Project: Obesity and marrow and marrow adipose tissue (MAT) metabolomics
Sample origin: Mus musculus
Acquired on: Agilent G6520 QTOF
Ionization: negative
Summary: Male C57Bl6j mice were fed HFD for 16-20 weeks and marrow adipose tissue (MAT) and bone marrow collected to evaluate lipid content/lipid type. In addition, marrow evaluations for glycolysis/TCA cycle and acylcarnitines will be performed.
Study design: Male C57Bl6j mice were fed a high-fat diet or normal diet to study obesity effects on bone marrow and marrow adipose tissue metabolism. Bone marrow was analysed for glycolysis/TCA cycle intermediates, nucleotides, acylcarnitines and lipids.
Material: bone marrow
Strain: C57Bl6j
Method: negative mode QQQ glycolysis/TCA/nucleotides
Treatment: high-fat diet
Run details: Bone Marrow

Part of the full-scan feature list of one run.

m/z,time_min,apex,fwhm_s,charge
171.139,3.37,1.1e4,22,-
796.546,3.37,9.6e3,16,1
810.532,3.39,1.9e5,13,1
832.515,3.39,3.3e4,13,1
830.500,3.39,9.9e3,14,1
808.514,3.44,4.1e4,14,1
806.500,3.44,4.0e4,14,1
599.322,3.46,1.3e5,25,1
782.500,3.49,6.0e4,14,1
788.544,3.49,4.6e4,16,1
786.531,3.50,1.0e5,15,1
157.123,3.50,1.8e4,23,1
116.072,3.55,7.9e4,55,-
221.082,3.55,3.8e4,16,1
760.514,3.55,3.0e4,15,1
337.239,3.55,3.0e4,18,1
619.291,3.57,7.5e4,23,1
335.223,3.57,3.7e4,20,1
597.306,3.57,1.8e4,25,1
125.018,3.60,3.7e4,52,-
758.500,3.60,1.8e4,15,1
571.291,3.60,1.4e4,25,-
379.249,3.62,1.2e4,20,1
595.291,3.62,9.8e3,23,1
391.213,3.62,8.7e3,27,-
377.233,3.62,6.4e3,38,1
351.219,3.65,7.0e4,17,1
333.208,3.65,2.8e4,14,1
315.196,3.65,9.7e3,20,1
387.195,3.67,4.4e4,14,1
585.341,3.67,9.5e3,28,-
457.172,3.67,8.5e3,39,1
143.108,3.67,8.2e3,21,1
353.233,3.70,1.5e4,27,1
264.058,3.70,1.1e4,54,-
164.072,3.72,2.1e5,29,1
147.046,3.72,1.1e4,30,-
243.053,3.72,6.5e3,13,-
228.082,3.75,1.9e4,54,-
169.007,3.75,1.2e4,54,-
451.092,3.79,1.5e4,45,-
148.044,3.85,3.7e4,36,1
587.092,3.89,8.4e3,39,1
175.043,3.90,8.0e3,127,-
196.075,3.90,8.0e3,54,-
182.013,3.94,2.5e4,16,1
146.082,3.94,1.9e4,55,-
203.083,3.95,3.2e4,24,-
482.121,3.99,6.0e4,33,-
483.118,4.02,2.6e5,32,1
88.041,4.02,6.7e3,44,-
179.056,4.07,1.1e4,85,-
115.071,4.07,1.0e4,5,-
329.234,4.13,7.5e3,12,-
114.056,4.15,9.3e4,48,-
369.229,4.17,1.5e4,25,1
237.092,4.18,1.2e4,46,-
292.073,4.25,2.2e4,62,1
130.052,4.27,8.1e3,45,-
135.031,4.28,2.3e5,25,1
294.071,4.32,8.7e3,55,-
190.054,4.37,2.4e4,10,1
166.018,4.42,9.1e4,11,1
152.002,4.50,6.9e3,14,-
468.106,4.52,8.0e3,35,-
469.102,4.53,3.1e4,34,1
248.974,4.53,2.7e4,179,1
325.031,4.53,6.9e3,16,1
267.074,4.58,1.6e5,20,1
303.051,4.58,2.7e4,19,1
247.042,4.63,7.0e3,72,-
181.966,4.70,8.2e3,10,-
180.067,4.72,5.2e4,27,1
392.091,4.73,9.7e3,34,-
286.979,4.76,1.2e4,19,-
352.123,4.76,7.5e3,14,-
524.301,4.78,6.8e3,40,1
537.009,4.85,7.3e3,19,1
251.020,4.91,1.3e4,27,-
374.039,4.91,8.9e3,19,1
499.054,4.93,6.7e4,18,1
749.084,4.93,2.7e4,16,1
624.068,4.93,1.4e4,16,1
874.099,4.95,1.6e4,15,1
249.023,4.96,1.3e5,27,1
124.008,5.00,1.5e6,90,1
896.081,5.01,7.3e3,18,1
771.066,5.05,2.8e4,19,1
646.051,5.06,7.6e3,21,-
521.036,5.08,6.9e4,23,1
396.020,5.08,1.0e4,24,1
118.051,5.11,2.3e4,114,-
793.048,5.13,2.8e4,17,1
838.399,5.15,7.1e3,19,1
544.020,5.18,1.1e4,30,-
815.030,5.20,2.5e4,21,1
545.015,5.20,1.7e4,29,1
690.015,5.20,6.6e3,24,1
543.018,5.25,7.9e4,30,-
419.005,5.25,8.9e3,49,-
837.012,5.28,2.4e4,26,1
565.000,5.31,8.9e4,41,1
420.000,5.33,1.3e4,50,-
711.997,5.35,4.3e4,39,1
858.994,5.35,3.0e4,35,1
1005.992,5.35,1.3e4,32,-
418.003,5.36,8.0e4,50,-
271.005,5.39,4.3e5,68,-
713.994,5.39,1.2e4,39,-
273.002,5.41,4.2e4,69,1
860.992,5.41,1.0e4,33,-
272.007,5.48,2.9e4,67,-
769.955,5.49,1.6e4,50,1
916.953,5.51,9.1e3,46,1
622.958,5.58,2.4e4,55,1
475.961,5.63,3.7e4,61,-
829.912,5.66,9.1e3,50,-
330.961,5.68,1.5e4,70,-
624.956,5.68,1.4e4,56,-
887.870,5.68,8.1e3,50,-
827.914,5.69,1.1e4,50,-
206.011,5.71,8.9e3,60,-
885.873,5.71,6.6e3,51,-
477.958,5.73,1.8e4,60,-
141.017,5.73,1.6e4,67,1
738.876,5.74,1.0e4,54,1
680.917,5.83,1.6e4,55,-
328.964,5.84,3.4e4,69,1
682.915,5.84,1.3e4,55,-
798.832,5.84,9.8e3,52,1
533.920,5.86,2.3e4,61,-
740.873,5.86,1.2e4,53,-
796.835,5.86,6.4e3,52,-
535.917,5.89,1.9e4,60,1
593.876,5.94,1.6e4,56,1
388.920,5.96,1.9e4,63,-
183.963,6.01,5.1e4,70,1
856.790,6.01,7.8e3,49,1
181.967,6.02,1.4e5,70,-
591.879,6.04,1.4e4,57,-
707.797,6.06,6.5e3,47,-
651.834,6.07,1.3e4,52,-
653.832,6.07,7.6e3,51,1
595.873,6.07,6.7e3,54,-
446.879,6.09,2.2e4,55,-
649.838,6.09,9.8e3,50,-
386.923,6.12,2.7e4,64,1
444.882,6.16,2.1e4,59,1
711.790,6.16,8.4e3,46,-
827.707,6.16,6.7e3,41,-
709.793,6.17,1.1e4,47,-
448.876,6.17,9.0e3,57,-
825.708,6.17,6.5e3,38,-
116.973,6.19,1.0e4,80,-
767.752,6.21,9.0e3,43,1
562.796,6.22,1.3e4,45,1
506.834,6.22,9.0e3,48,-
504.838,6.24,1.6e4,48,-
502.841,6.24,1.2e4,46,-
166.018,6.26,1.4e4,37,-
1061.540,6.27,1.0e4,27,-
241.922,6.27,8.8e3,59,-
622.752,6.29,9.1e3,37,-
678.714,6.31,9.3e3,35,-
560.799,6.31,7.8e3,44,-
239.925,6.32,1.2e4,64,-
620.755,6.32,1.1e4,38,-
1059.542,6.32,1.0e4,27,1
680.711,6.32,9.4e3,35,1
564.793,6.34,9.3e3,41,-
738.669,6.34,8.1e3,30,-
736.671,6.34,6.9e3,32,-
1063.537,6.34,6.9e3,28,-
359.837,6.36,1.3e4,42,-
299.881,6.36,1.2e4,48,-
796.628,6.37,8.1e3,26,-
218.104,6.39,1.2e4,28,1
974.499,6.39,1.2e4,25,-
355.843,6.42,1.8e4,43,-
413.802,6.42,8.8e3,33,-
968.509,6.42,7.0e3,24,1
357.840,6.44,2.4e4,41,-
972.502,6.44,1.6e4,23,1
970.504,6.44,1.3e4,24,1
297.884,6.44,1.0e4,54,-
417.796,6.44,1.0e4,37,-
524.301,6.44,7.2e3,42,-
533.714,6.46,1.1e4,32,-
247.042,6.46,9.6e3,102,1
415.799,6.47,1.4e4,37,-
473.758,6.47,1.1e4,32,-
145.062,6.49,1.9e4,109,-
531.717,6.51,1.1e4,33,-
589.675,6.51,1.0e4,32,-
651.628,6.51,8.4e3,33,-
591.672,6.52,1.1e4,32,-
475.755,6.52,9.6e3,34,-
881.465,6.54,1.6e4,30,-
649.631,6.54,1.1e4,30,-
647.634,6.54,8.8e3,31,-
